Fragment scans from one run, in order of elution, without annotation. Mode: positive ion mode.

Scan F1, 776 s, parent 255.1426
(67.054 | 16);(69.070 | 16);(70.072 | 4);(77.037 | 8);(79.055 | 42);(80.058 | 4);(81.071 | 22);(91.055 | 13);(93.070 | 87);(94.074 | 10);(95.048 | 4);(95.087 | 75);(96.090 | 7);(97.067 | 6);(105.069 | 4);(107.085 | 100);(108.088 | 11);(109.101 | 37);(110.103 | 4);(119.083 | 3);(121.104 | 6);(123.115 | 5);(135.117 | 78);(136.123 | 7);(137.128 | 3);(153.128 | 26);(171.140 | 8);(210.159 | 4)

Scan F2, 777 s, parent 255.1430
(67.054 | 22);(69.068 | 10);(71.051 | 3);(77.036 | 7);(79.054 | 39);(80.060 | 3);(81.071 | 30);(82.075 | 3);(83.086 | 8);(91.054 | 14);(93.071 | 90);(94.073 | 13);(95.086 | 77);(96.090 | 6);(97.064 | 8);(105.068 | 3);(107.086 | 100);(107.130 | 2);(108.088 | 11);(109.101 | 45);(110.105 | 4);(123.119 | 10);(124.121 | 3);(135.117 | 85);(136.118 | 7);(153.127 | 25);(154.137 | 3);(171.141 | 6)

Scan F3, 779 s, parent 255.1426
(67.055 | 20);(69.071 | 10);(77.038 | 8);(79.053 | 37);(81.070 | 25);(91.055 | 3);(93.070 | 100);(94.073 | 6);(95.086 | 63);(96.086 | 6);(97.067 | 5);(105.068 | 5);(107.088 | 79);(108.088 | 7);(109.100 | 26);(110.111 | 5);(123.118 | 7);(135.117 | 63);(136.119 | 5);(153.131 | 13);(171.140 | 7)

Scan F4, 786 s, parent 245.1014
(79.055 | 43);(80.062 | 30);(81.033 | 87);(91.055 | 62);(92.060 | 15);(97.030 | 34);(105.071 | 84);(107.049 | 17);(117.071 | 34);(119.086 | 100);(128.059 | 31);(129.071 | 78);(131.088 | 51);(132.057 | 16);(133.066 | 80);(143.086 | 29);(145.063 | 21);(146.073 | 66);(147.081 | 86);(148.089 | 24);(156.093 | 21);(159.079 | 25);(165.070 | 16);(166.080 | 17);(169.066 | 15);(171.079 | 16);(184.090 | 17);(199.112 | 19)

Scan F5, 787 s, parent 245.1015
(79.054 | 34);(80.063 | 26);(81.034 | 85);(91.054 | 90);(92.062 | 15);(97.028 | 38);(105.070 | 93);(106.075 | 15);(107.052 | 14);(115.054 | 15);(117.072 | 44);(119.086 | 86);(128.062 | 26);(129.071 | 89);(131.085 | 49);(133.065 | 100);(134.069 | 14);(143.086 | 35);(145.064 | 29);(146.073 | 71);(147.081 | 81);(148.088 | 38);(156.094 | 30);(159.080 | 20);(166.079 | 24);(171.083 | 15);(171.116 | 17);(184.090 | 23)

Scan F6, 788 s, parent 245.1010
(79.053 | 30);(80.061 | 24);(81.034 | 84);(91.054 | 76);(97.028 | 35);(105.070 | 96);(107.048 | 15);(117.070 | 35);(119.086 | 81);(128.063 | 21);(129.070 | 61);(131.051 | 17);(131.086 | 53);(133.065 | 100);(134.069 | 14);(141.070 | 16);(143.086 | 24);(145.065 | 27);(146.073 | 73);(147.081 | 84);(148.088 | 37);(156.094 | 24);(165.070 | 16);(166.080 | 19);(171.078 | 14);(171.117 | 17);(184.089 | 23);(199.112 | 19)

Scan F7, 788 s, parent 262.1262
(81.033 | 50);(81.067 | 9);(91.055 | 25);(97.027 | 16);(105.068 | 26);(107.056 | 9);(119.087 | 46);(120.089 | 13);(129.070 | 39);(130.076 | 9);(131.085 | 26);(133.066 | 51);(135.080 | 9);(143.087 | 25);(145.064 | 13);(146.071 | 42);(147.078 | 100);(148.088 | 26);(156.095 | 16);(157.102 | 13);(159.082 | 16);(169.097 | 9);(171.115 | 13);(181.104 | 13);(184.089 | 20);(199.116 | 13);(200.115 | 9);(209.091 | 9)

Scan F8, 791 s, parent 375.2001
(83.047 | 69);(95.050 | 100);(95.085 | 22);(110.045 | 21);(113.094 | 34);(133.100 | 76);(172.142 | 27);(191.160 | 33);(192.143 | 33);(201.127 | 64);(209.143 | 38);(217.161 | 25);(259.170 | 21);(267.203 | 21);(292.196 | 32);(293.185 | 52);(302.188 | 49);(315.190 | 47);(316.194 | 22);(333.220 | 32)

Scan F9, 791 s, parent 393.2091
(67.053 | 4);(67.071 | 4);(69.034 | 4);(81.071 | 4);(83.044 | 6);(91.057 | 4);(95.051 | 11);(95.086 | 5);(123.080 | 4);(133.100 | 8);(173.136 | 5);(175.151 | 6);(191.147 | 14);(192.146 | 5);(201.127 | 13);(202.130 | 6);(203.135 | 5);(209.157 | 5);(209.193 | 4);(219.136 | 15);(229.117 | 5);(251.155 | 5);(255.155 | 7);(255.229 | 4);(297.172 | 13);(315.187 | 4);(376.258 | 100);(377.264 | 30)

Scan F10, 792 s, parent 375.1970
(67.054 | 34);(83.050 | 64);(95.050 | 100);(95.086 | 17);(96.053 | 11);(111.045 | 14);(113.095 | 13);(119.087 | 15);(133.101 | 14);(135.079 | 10);(173.136 | 14);(175.148 | 13);(177.129 | 9);(191.100 | 11);(191.139 | 25);(192.146 | 19);(201.129 | 70);(203.143 | 15);(219.138 | 14);(223.144 | 9);(269.193 | 12);(292.205 | 9);(293.182 | 12);(297.242 | 12);(298.177 | 13);(302.187 | 32);(315.201 | 39);(333.204 | 11)

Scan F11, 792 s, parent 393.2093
(95.052 | 36);(95.086 | 7);(105.073 | 8);(119.086 | 18);(123.119 | 5);(133.101 | 24);(151.073 | 5);(173.130 | 10);(175.147 | 15);(177.099 | 5);(191.144 | 50);(192.156 | 7);(201.129 | 36);(203.143 | 9);(209.146 | 10);(219.137 | 38);(233.153 | 6);(251.166 | 15);(255.162 | 8);(256.166 | 7);(297.171 | 32);(298.166 | 5);(299.160 | 6);(315.196 | 11);(376.260 | 100);(376.334 | 15);(377.261 | 26);(378.272 | 6)

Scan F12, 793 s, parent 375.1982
(67.053 | 20);(83.049 | 55);(95.050 | 100);(95.087 | 17);(96.052 | 7);(107.082 | 9);(109.106 | 8);(113.098 | 8);(119.086 | 11);(135.079 | 7);(159.117 | 9);(173.134 | 10);(175.150 | 8);(177.128 | 8);(191.144 | 33);(201.127 | 69);(202.134 | 9);(203.138 | 8);(213.122 | 8);(219.128 | 7);(229.120 | 9);(233.149 | 10);(269.190 | 12);(292.194 | 10);(297.187 | 15);(302.187 | 14);(315.196 | 29);(316.198 | 13)

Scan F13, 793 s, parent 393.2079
(83.048 | 13);(95.050 | 34);(119.088 | 23);(133.103 | 35);(158.119 | 7);(165.090 | 9);(173.134 | 12);(174.133 | 6);(175.148 | 25);(176.150 | 9);(176.183 | 7);(191.143 | 54);(192.147 | 12);(193.154 | 10);(201.127 | 40);(202.130 | 8);(207.131 | 6);(209.153 | 10);(219.137 | 44);(220.141 | 11);(233.161 | 7);(251.166 | 14);(255.155 | 11);(297.169 | 43);(298.180 | 7);(315.189 | 6);(376.261 | 100);(377.270 | 20)

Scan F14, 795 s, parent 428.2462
(95.050 | 65);(95.083 | 25);(109.097 | 13);(113.098 | 67);(119.088 | 17);(123.118 | 18);(133.101 | 20);(165.090 | 15);(173.130 | 14);(175.152 | 37);(191.142 | 93);(193.159 | 18);(201.126 | 100);(202.133 | 18);(209.152 | 15);(219.138 | 52);(220.141 | 13);(231.138 | 17);(237.147 | 56);(245.158 | 15);(255.161 | 22);(269.196 | 21);(297.178 | 93);(298.181 | 18);(315.194 | 63);(316.196 | 21);(333.213 | 23);(375.214 | 58)

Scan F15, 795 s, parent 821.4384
(113.095 | 14);(175.152 | 10);(201.130 | 5);(203.147 | 4);(205.168 | 4);(219.135 | 6);(237.157 | 5);(249.158 | 4);(251.164 | 5);(255.156 | 6);(265.138 | 5);(297.177 | 35);(298.182 | 8);(305.192 | 5);(309.174 | 29);(310.177 | 6);(315.196 | 29);(316.195 | 7);(323.183 | 9);(333.203 | 21);(334.213 | 4);(357.207 | 12);(375.217 | 100);(376.222 | 26);(377.220 | 4);(393.225 | 50);(394.233 | 11);(411.244 | 6)

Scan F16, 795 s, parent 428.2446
(67.053 | 13);(95.049 | 59);(95.085 | 28);(113.098 | 46);(119.084 | 15);(133.100 | 34);(173.130 | 18);(175.151 | 28);(177.127 | 16);(191.145 | 63);(201.126 | 100);(202.135 | 18);(203.146 | 13);(209.152 | 16);(219.139 | 56);(231.137 | 21);(237.151 | 50);(247.129 | 19);(251.163 | 15);(255.161 | 30);(269.188 | 34);(297.176 | 78);(298.181 | 20);(315.193 | 48);(333.206 | 24);(357.207 | 12);(375.220 | 44);(376.214 | 13)

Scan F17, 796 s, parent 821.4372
(113.098 | 16);(175.152 | 6);(201.130 | 9);(205.162 | 5);(219.139 | 5);(231.132 | 7);(255.162 | 12);(263.168 | 6);(281.188 | 5);(297.178 | 49);(298.182 | 7);(309.170 | 16);(310.174 | 6);(315.196 | 28);(316.186 | 8);(323.187 | 8);(325.197 | 4);(333.208 | 22);(334.206 | 7);(357.207 | 22);(358.214 | 7);(375.219 | 100);(376.225 | 34);(377.235 | 4);(377.284 | 4);(393.229 | 53);(394.233 | 11);(411.230 | 9)

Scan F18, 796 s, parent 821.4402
(95.046 | 6);(113.095 | 25);(141.060 | 6);(175.156 | 8);(201.130 | 10);(203.145 | 7);(203.185 | 6);(231.138 | 8);(235.161 | 6);(245.144 | 6);(256.156 | 5);(297.173 | 54);(298.184 | 12);(298.237 | 8);(305.211 | 5);(309.171 | 31);(315.194 | 33);(323.189 | 5);(333.209 | 15);(334.212 | 8);(357.203 | 28);(358.212 | 7);(375.218 | 100);(376.230 | 26);(393.231 | 53);(394.228 | 16);(411.238 | 10)

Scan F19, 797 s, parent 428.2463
(95.050 | 74);(95.087 | 26);(109.063 | 14);(113.099 | 47);(119.086 | 21);(121.099 | 13);(133.101 | 21);(173.135 | 20);(175.149 | 27);(177.126 | 12);(191.143 | 62);(192.146 | 13);(201.128 | 100);(202.131 | 18);(219.137 | 55);(220.143 | 13);(231.137 | 20);(237.154 | 21);(245.159 | 13);(251.166 | 18);(255.159 | 29);(269.192 | 16);(297.175 | 74);(298.174 | 21);(315.195 | 39);(316.192 | 19);(333.209 | 16);(375.217 | 32)

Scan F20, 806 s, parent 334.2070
(67.054 | 5);(69.069 | 5);(79.058 | 6);(81.070 | 100);(82.073 | 6);(93.068 | 7);(95.086 | 62);(96.088 | 5);(137.135 | 51)

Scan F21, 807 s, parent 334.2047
(67.053 | 6);(69.071 | 6);(79.055 | 9);(81.070 | 100);(82.072 | 5);(95.085 | 63);(96.088 | 8);(109.102 | 7);(135.116 | 4);(137.134 | 59);(138.137 | 7);(139.157 | 5);(155.141 | 8);(257.174 | 4)

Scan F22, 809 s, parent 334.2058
(67.055 | 6);(69.069 | 3);(79.055 | 3);(81.070 | 100);(82.074 | 7);(95.086 | 70);(107.084 | 3);(109.101 | 6);(137.132 | 74);(138.139 | 10);(155.144 | 6);(257.180 | 3)

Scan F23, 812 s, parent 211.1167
(65.035 | 7);(67.054 | 25);(77.040 | 11);(79.054 | 50);(81.032 | 7);(81.071 | 100);(82.072 | 9);(91.057 | 37);(92.061 | 5);(93.070 | 53);(95.047 | 17);(95.085 | 8);(105.072 | 63);(106.075 | 13);(107.087 | 30);(109.064 | 29);(109.101 | 8);(118.087 | 6);(119.095 | 8);(121.101 | 14);(123.117 | 15);(131.083 | 7);(133.101 | 29);(134.103 | 9);(143.087 | 5)

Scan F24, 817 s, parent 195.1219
(77.040 | 11);(79.055 | 24);(81.069 | 9);(91.054 | 34);(93.071 | 100);(94.072 | 18);(95.097 | 5);(105.070 | 16);(107.085 | 58);(108.085 | 7);(135.118 | 33);(153.130 | 6)

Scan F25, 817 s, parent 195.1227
(69.071 | 11);(77.038 | 30);(79.056 | 10);(81.070 | 9);(91.055 | 34);(92.058 | 7);(93.070 | 100);(94.074 | 7);(95.087 | 6);(105.069 | 13);(107.086 | 75);(119.082 | 8);(120.098 | 5);(135.118 | 38);(136.115 | 7);(153.128 | 8)

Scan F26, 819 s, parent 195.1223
(65.037 | 4);(67.055 | 4);(69.035 | 4);(69.066 | 4);(77.038 | 25);(79.054 | 15);(81.069 | 6);(91.054 | 52);(92.057 | 8);(93.070 | 100);(94.075 | 8);(95.056 | 4);(105.049 | 6);(107.087 | 70);(108.087 | 5);(119.085 | 7);(120.098 | 3);(135.120 | 26);(136.117 | 5);(153.132 | 5)

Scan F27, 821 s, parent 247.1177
(80.060 | 7);(81.032 | 19);(81.065 | 9);(91.059 | 7);(93.068 | 13);(95.053 | 8);(95.087 | 6);(105.070 | 22);(107.047 | 9);(107.087 | 12);(111.048 | 7);(117.068 | 16);(119.084 | 15);(120.101 | 10);(121.062 | 18);(131.085 | 20);(135.081 | 100);(136.084 | 8);(137.088 | 7);(143.087 | 14);(145.099 | 7);(147.080 | 14);(148.089 | 18);(149.097 | 7);(161.093 | 8);(168.102 | 9);(183.116 | 8);(201.130 | 7)

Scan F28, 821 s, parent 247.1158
(77.037 | 6);(79.053 | 5);(81.035 | 21);(81.071 | 6);(83.048 | 8);(91.054 | 18);(93.074 | 8);(97.031 | 11);(105.071 | 19);(107.048 | 6);(107.088 | 13);(111.043 | 8);(117.070 | 18);(119.084 | 16);(121.064 | 10);(121.107 | 6);(131.090 | 7);(133.064 | 8);(133.098 | 7);(135.080 | 100);(136.083 | 12);(136.110 | 7);(145.066 | 6);(147.083 | 17);(148.090 | 12);(149.095 | 9);(159.083 | 7);(161.098 | 6)

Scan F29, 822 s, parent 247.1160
(77.041 | 4);(79.056 | 13);(81.033 | 36);(82.037 | 4);(91.055 | 13);(93.071 | 5);(97.029 | 11);(105.071 | 10);(107.049 | 6);(107.082 | 5);(111.043 | 5);(115.056 | 4);(117.070 | 14);(119.087 | 10);(121.065 | 9);(129.071 | 5);(131.084 | 12);(133.063 | 12);(135.081 | 100);(136.085 | 9);(143.085 | 5);(147.081 | 13);(148.086 | 13);(149.090 | 4);(155.084 | 5);(158.111 | 5);(159.084 | 7);(187.077 | 5)

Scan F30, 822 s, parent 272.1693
(67.071 | 2);(77.037 | 7);(79.054 | 20);(81.068 | 4);(91.054 | 14);(93.070 | 100);(94.071 | 6);(95.056 | 2);(105.070 | 4);(107.086 | 88);(108.090 | 11);(119.086 | 3);(135.118 | 81);(136.121 | 6);(153.128 | 4)

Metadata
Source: Eremophila deserti
MS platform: micrOTOF-Q II
Setting: widespread
Material: leaf extract
Phylogenetic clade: ag
Study: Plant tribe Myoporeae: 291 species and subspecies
